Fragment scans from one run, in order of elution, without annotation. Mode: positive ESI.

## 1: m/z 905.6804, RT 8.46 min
| peak_mz | Height |
| --- | --- |
| 575.503 | 0.068 |
| 576.509 | 0.118 |
| 589.480 | 0.043 |
| 590.487 | 0.097 |
| 613.480 | 0.076 |
| 614.484 | 0.192 |
| 630.621 | 0.051 |
| 670.614 | 0.165 |
| 685.539 | 0.085 |
| 706.683 | 1.000 |
| 746.602 | 0.181 |
| 852.718 | 0.058 |
| 870.730 | 0.285 |
| 905.668 | 0.099 |

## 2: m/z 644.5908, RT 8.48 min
| peak_mz | Height |
| --- | --- |
| 252.269 | 0.050 |
| 264.270 | 0.638 |
| 282.279 | 0.080 |
| 612.609 | 0.097 |
| 630.619 | 1.000 |
| 644.595 | 0.484 |

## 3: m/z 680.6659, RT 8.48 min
| peak_mz | Height |
| --- | --- |
| 263.237 | 0.078 |
| 379.285 | 0.143 |
| 381.301 | 0.045 |
| 383.317 | 0.744 |
| 407.317 | 1.000 |
| 575.504 | 0.868 |
| 603.533 | 0.094 |
| 631.570 | 0.089 |
| 666.607 | 0.041 |
| 671.611 | 0.484 |
| 680.666 | 0.100 |

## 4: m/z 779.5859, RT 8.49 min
| peak_mz | Height |
| --- | --- |
| 263.238 | 0.056 |
| 379.285 | 0.096 |
| 383.316 | 0.624 |
| 407.317 | 0.807 |
| 575.505 | 0.837 |
| 603.537 | 0.079 |
| 671.615 | 0.051 |
| 680.583 | 1.000 |
| 680.664 | 0.055 |
| 779.596 | 0.669 |

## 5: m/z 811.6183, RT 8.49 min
| peak_mz | Height |
| --- | --- |
| 184.073 | 0.084 |
| 197.081 | 0.043 |
| 617.183 | 0.029 |
| 729.566 | 0.030 |
| 779.600 | 0.146 |
| 793.617 | 0.701 |
| 811.618 | 1.000 |

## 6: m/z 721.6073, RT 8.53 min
| peak_mz | Height |
| --- | --- |
| 59.064 | 0.238 |
| 184.075 | 0.033 |
| 217.018 | 0.238 |
| 245.223 | 0.017 |
| 329.320 | 0.043 |
| 411.049 | 0.071 |
| 411.398 | 0.207 |
| 428.361 | 0.037 |
| 428.385 | 0.022 |
| 428.426 | 0.257 |
| 451.215 | 0.016 |
| 580.540 | 0.067 |
| 623.502 | 0.017 |
| 721.606 | 1.000 |

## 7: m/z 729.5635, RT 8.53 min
| peak_mz | Height |
| --- | --- |
| 217.020 | 0.058 |
| 411.400 | 0.059 |
| 428.426 | 0.105 |
| 580.532 | 0.061 |
| 721.503 | 0.694 |
| 721.603 | 1.000 |
| 729.562 | 0.856 |

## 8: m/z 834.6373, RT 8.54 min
| peak_mz | Height |
| --- | --- |
| 184.073 | 0.197 |
| 829.716 | 1.000 |

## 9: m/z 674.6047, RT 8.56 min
| peak_mz | Height |
| --- | --- |
| 250.254 | 0.044 |
| 262.252 | 0.335 |
| 264.270 | 0.108 |
| 280.261 | 0.098 |
| 313.251 | 0.057 |
| 387.289 | 0.127 |
| 387.301 | 0.041 |
| 614.228 | 0.059 |
| 616.179 | 0.051 |
| 638.629 | 0.198 |
| 639.565 | 0.055 |
| 656.640 | 1.000 |
| 657.577 | 0.074 |
| 657.601 | 0.199 |

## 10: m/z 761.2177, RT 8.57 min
| peak_mz | Height |
| --- | --- |
| 184.073 | 0.043 |
| 281.053 | 0.051 |
| 299.061 | 0.122 |
| 355.070 | 0.056 |
| 359.030 | 0.068 |
| 415.037 | 0.065 |
| 429.089 | 0.089 |
| 503.108 | 0.127 |
| 758.223 | 1.000 |
| 758.570 | 0.052 |
| 761.221 | 0.713 |

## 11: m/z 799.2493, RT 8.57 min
| peak_mz | Height |
| --- | --- |
| 59.063 | 0.057 |
| 217.018 | 0.484 |
| 299.063 | 0.048 |
| 411.047 | 0.804 |
| 503.110 | 0.052 |
| 506.103 | 0.040 |
| 587.055 | 0.195 |
| 605.075 | 0.277 |
| 758.222 | 0.415 |
| 760.587 | 0.106 |
| 761.217 | 1.000 |
| 781.086 | 0.111 |
| 799.247 | 0.579 |

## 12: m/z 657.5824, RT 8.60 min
| peak_mz | Height |
| --- | --- |
| 262.253 | 0.035 |
| 263.261 | 0.022 |
| 313.254 | 0.026 |
| 328.059 | 0.043 |
| 412.339 | 0.030 |
| 439.375 | 0.077 |
| 440.380 | 0.139 |
| 468.423 | 0.026 |
| 592.384 | 0.043 |
| 616.176 | 0.039 |
| 639.567 | 0.017 |
| 639.632 | 0.020 |
| 655.532 | 0.031 |
| 657.583 | 1.000 |

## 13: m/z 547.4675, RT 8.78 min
| peak_mz | Height |
| --- | --- |
| 146.872 | 0.016 |
| 193.012 | 0.028 |
| 211.206 | 0.015 |
| 250.992 | 0.024 |
| 269.004 | 0.029 |
| 305.139 | 0.163 |
| 342.918 | 0.042 |
| 360.929 | 0.029 |
| 427.011 | 0.171 |
| 429.373 | 0.018 |
| 435.275 | 0.016 |
| 445.022 | 0.281 |
| 487.032 | 0.157 |
| 547.471 | 1.000 |

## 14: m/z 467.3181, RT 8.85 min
| peak_mz | Height |
| --- | --- |
| 135.120 | 0.031 |
| 147.122 | 0.032 |
| 155.106 | 0.033 |
| 167.071 | 0.034 |
| 169.085 | 0.051 |
| 191.179 | 0.127 |
| 195.119 | 0.074 |
| 197.082 | 0.501 |
| 257.225 | 0.042 |
| 423.280 | 0.054 |
| 441.267 | 0.028 |
| 441.303 | 0.435 |
| 467.314 | 1.000 |

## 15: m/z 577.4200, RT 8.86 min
| peak_mz | Height |
| --- | --- |
| 197.082 | 0.161 |
| 441.304 | 0.099 |
| 467.319 | 0.074 |
| 573.487 | 1.000 |
| 577.427 | 0.106 |

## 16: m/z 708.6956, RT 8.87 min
| peak_mz | Height |
| --- | --- |
| 59.064 | 0.135 |
| 264.269 | 0.012 |
| 409.332 | 0.095 |
| 411.347 | 0.032 |
| 435.348 | 0.042 |
| 575.504 | 0.040 |
| 577.522 | 0.014 |
| 603.536 | 0.053 |
| 632.634 | 0.039 |
| 650.644 | 0.011 |
| 672.629 | 0.128 |
| 682.599 | 0.030 |
| 706.457 | 0.012 |
| 708.697 | 1.000 |

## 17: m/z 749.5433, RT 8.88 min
| peak_mz | Height |
| --- | --- |
| 59.064 | 0.062 |
| 290.936 | 0.044 |
| 386.277 | 0.044 |
| 591.185 | 0.035 |
| 599.503 | 0.419 |
| 603.536 | 0.067 |
| 609.181 | 0.034 |
| 632.631 | 0.043 |
| 708.699 | 0.069 |
| 727.566 | 0.056 |
| 744.465 | 0.054 |
| 744.560 | 0.059 |
| 744.590 | 0.125 |
| 749.545 | 1.000 |

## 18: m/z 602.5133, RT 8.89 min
| peak_mz | Height |
| --- | --- |
| 163.111 | 0.030 |
| 165.090 | 0.119 |
| 371.054 | 0.033 |
| 429.374 | 0.598 |
| 602.514 | 1.000 |

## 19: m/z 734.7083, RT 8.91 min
| peak_mz | Height |
| --- | --- |
| 59.063 | 0.067 |
| 184.072 | 0.168 |
| 264.270 | 0.590 |
| 282.280 | 0.086 |
| 435.345 | 0.341 |
| 437.363 | 0.279 |
| 463.377 | 0.079 |
| 601.518 | 0.353 |
| 616.182 | 0.143 |
| 632.635 | 0.665 |
| 640.643 | 0.079 |
| 658.651 | 1.000 |
| 676.660 | 0.171 |
| 734.711 | 0.406 |

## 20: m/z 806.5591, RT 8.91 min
| peak_mz | Height |
| --- | --- |
| 184.073 | 0.369 |
| 734.628 | 0.061 |
| 758.571 | 0.926 |
| 806.568 | 1.000 |

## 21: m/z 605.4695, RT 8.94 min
| peak_mz | Height |
| --- | --- |
| 217.018 | 0.167 |
| 275.202 | 0.011 |
| 293.212 | 0.192 |
| 411.046 | 0.140 |
| 429.043 | 0.022 |
| 587.054 | 0.033 |
| 605.478 | 1.000 |

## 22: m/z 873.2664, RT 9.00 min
| peak_mz | Height |
| --- | --- |
| 59.064 | 0.057 |
| 184.073 | 0.039 |
| 625.518 | 0.520 |
| 873.267 | 1.000 |

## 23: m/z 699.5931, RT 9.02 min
| peak_mz | Height |
| --- | --- |
| 293.211 | 0.159 |
| 429.301 | 0.041 |
| 631.493 | 1.000 |
| 699.598 | 0.486 |

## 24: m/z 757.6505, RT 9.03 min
| peak_mz | Height |
| --- | --- |
| 59.063 | 0.092 |
| 184.073 | 0.060 |
| 293.212 | 0.067 |
| 579.537 | 0.091 |
| 601.517 | 0.063 |
| 631.495 | 0.587 |
| 699.498 | 0.232 |
| 699.599 | 0.800 |
| 757.650 | 1.000 |

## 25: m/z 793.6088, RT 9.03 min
| peak_mz | Height |
| --- | --- |
| 184.074 | 0.037 |
| 197.081 | 0.060 |
| 355.192 | 0.032 |
| 601.522 | 0.037 |
| 625.521 | 0.022 |
| 631.493 | 0.124 |
| 652.541 | 0.194 |
| 699.500 | 0.028 |
| 699.599 | 0.174 |
| 729.563 | 0.027 |
| 735.575 | 0.022 |
| 757.558 | 0.104 |
| 757.652 | 0.470 |
| 793.613 | 1.000 |

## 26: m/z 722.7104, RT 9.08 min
| peak_mz | Height |
| --- | --- |
| 59.064 | 0.099 |
| 421.331 | 0.026 |
| 423.349 | 0.029 |
| 425.363 | 0.052 |
| 603.535 | 0.047 |
| 646.651 | 0.102 |
| 686.642 | 0.632 |
| 722.714 | 1.000 |

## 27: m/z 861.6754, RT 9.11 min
| peak_mz | Height |
| --- | --- |
| 197.081 | 0.051 |
| 587.055 | 0.060 |
| 601.518 | 0.479 |
| 616.501 | 0.026 |
| 781.461 | 0.288 |
| 781.559 | 0.193 |
| 781.665 | 0.022 |
| 797.632 | 0.024 |
| 829.652 | 0.021 |
| 844.720 | 0.057 |
| 861.679 | 1.000 |

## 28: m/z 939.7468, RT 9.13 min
| peak_mz | Height |
| --- | --- |
| 879.746 | 0.105 |
| 901.673 | 0.266 |
| 901.759 | 1.000 |

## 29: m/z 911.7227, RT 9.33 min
| peak_mz | Height |
| --- | --- |
| 197.080 | 0.023 |
| 575.502 | 0.133 |
| 577.516 | 0.029 |
| 589.483 | 0.049 |
| 591.499 | 0.115 |
| 615.496 | 0.233 |
| 729.560 | 0.042 |
| 793.612 | 0.183 |
| 821.646 | 0.077 |
| 871.739 | 0.141 |
| 881.761 | 0.049 |
| 888.764 | 0.418 |
| 911.724 | 1.000 |

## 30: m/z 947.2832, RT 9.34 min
| peak_mz | Height |
| --- | --- |
| 929.792 | 1.000 |
| 947.286 | 0.717 |

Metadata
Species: Rattus norvegicus
Preparation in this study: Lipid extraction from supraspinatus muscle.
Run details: time: 0 days after surgery; material: supraspinatus muscle; health: rotator cuff tear; setting: right shoulder
Project: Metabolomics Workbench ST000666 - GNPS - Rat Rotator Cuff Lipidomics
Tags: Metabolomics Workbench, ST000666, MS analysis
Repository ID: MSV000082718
